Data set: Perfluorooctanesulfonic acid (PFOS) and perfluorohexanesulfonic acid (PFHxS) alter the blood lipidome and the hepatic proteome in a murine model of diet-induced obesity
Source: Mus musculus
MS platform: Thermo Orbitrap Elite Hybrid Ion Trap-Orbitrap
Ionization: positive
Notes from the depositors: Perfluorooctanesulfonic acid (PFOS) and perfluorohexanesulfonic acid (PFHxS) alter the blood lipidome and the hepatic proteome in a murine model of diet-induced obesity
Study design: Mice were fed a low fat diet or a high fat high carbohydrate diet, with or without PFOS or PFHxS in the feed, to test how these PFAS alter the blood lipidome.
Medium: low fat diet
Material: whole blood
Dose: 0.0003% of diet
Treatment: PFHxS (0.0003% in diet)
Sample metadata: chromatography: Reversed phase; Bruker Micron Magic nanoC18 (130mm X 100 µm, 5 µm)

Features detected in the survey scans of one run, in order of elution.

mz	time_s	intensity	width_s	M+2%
394.199	2046	1.5e3	38	-
365.266	2046	1.2e3	110	-
362.326	2046	1.1e3	21	-
767.153	2046	1.1e3	52	-
816.213	2046	1.0e3	63	-
395.241	2046	1.0e3	76	-
427.089	2046	9.1e2	35	-
365.298	2046	7.9e2	23	-
350.288	2046	7.6e2	16	-
418.995	2051	8.2e3	170	-
405.225	2051	3.5e3	70	-
433.277	2051	3.4e3	11	-
574.312	2051	2.4e3	125	-
361.234	2051	2.3e3	144	-
560.333	2051	2.0e3	177	-
615.177	2051	1.7e3	11	-
367.074	2051	1.4e3	13	-
391.173	2051	1.4e3	82	-
458.099	2051	1.2e3	92	-
408.244	2051	8.4e2	24	-
501.076	2053	9.7e3	11	23
353.100	2053	8.1e3	11	-
353.040	2053	6.2e3	38	-
473.039	2053	5.8e3	74	-
480.157	2053	5.1e3	122	-
375.097	2053	4.7e3	16	-
425.214	2053	4.3e3	112	-
368.241	2053	3.9e3	16	-
427.059	2053	3.3e3	121	-
397.078	2053	3.1e3	134	-
521.117	2053	2.9e3	142	-
391.209	2053	2.5e3	102	-
401.058	2053	2.2e3	17	-
365.105	2053	2.2e3	96	-
397.275	2053	2.1e3	141	-
369.012	2053	1.5e3	88	-
396.976	2053	1.2e3	139	-
359.182	2053	1.2e3	74	-
404.979	2053	1.2e3	42	-
517.048	2053	1.1e3	11	-
539.353	2053	1.1e3	95	-
853.247	2053	1.1e3	55	-
443.031	2053	1.0e3	67	-
393.014	2055	1.7e4	22	-
389.112	2055	1.4e4	39	16
358.248	2055	4.5e3	35	-
373.081	2055	4.3e3	173	-
382.283	2055	2.5e3	145	-
426.291	2055	2.4e3	122	-
461.212	2055	2.2e3	21	-
363.014	2055	2.2e3	151	-
395.105	2055	1.7e3	17	-
578.344	2055	1.6e3	164	-
352.981	2055	1.6e3	31	-
649.240	2055	1.5e3	13	-
437.151	2055	1.5e3	16	-
763.197	2055	1.4e3	88	-
413.007	2055	1.2e3	16	-
433.065	2055	1.2e3	39	-
459.024	2055	9.4e2	27	-
371.240	2056	5.7e3	19	-
435.235	2056	5.3e3	11	-
359.240	2056	3.4e3	84	-
429.246	2056	2.1e3	63	-
416.069	2056	1.6e3	74	-
359.204	2056	1.0e3	73	-
449.251	2056	1.0e3	88	-
385.178	2058	1.1e3	119	-
531.129	2062	1.8e4	14	-
365.170	2062	1.2e4	13	-
353.230	2062	4.8e3	37	-
563.374	2062	4.5e3	18	-
850.248	2062	3.8e3	79	50
479.261	2062	3.0e3	152	-
760.199	2065	5.9e3	72	44
596.143	2065	5.7e3	13	-
765.154	2065	2.3e3	59	-
676.159	2065	2.1e3	13	-
516.307	2065	1.6e3	194	-
396.068	2065	1.4e3	158	-
556.301	2065	1.2e3	36	-
495.284	2065	1.0e3	15	-
406.351	2065	9.5e2	30	-
566.070	2065	9.2e2	27	-
489.106	2067	5.3e3	131	-
545.078	2067	4.8e3	152	-
659.395	2067	2.9e3	101	-
451.230	2067	2.1e3	19	-
405.261	2067	1.9e3	64	-
361.266	2067	1.6e3	95	-
364.210	2067	1.5e3	15	-
437.214	2067	1.5e3	118	-
419.204	2067	1.4e3	160	-
855.205	2067	1.4e3	62	69
383.026	2067	1.2e3	71	-
440.088	2067	8.6e2	19	-
441.152	2070	1.6e4	12	-
381.279	2070	1.3e4	146	-
427.194	2070	5.9e3	61	-
415.087	2070	4.4e3	137	-
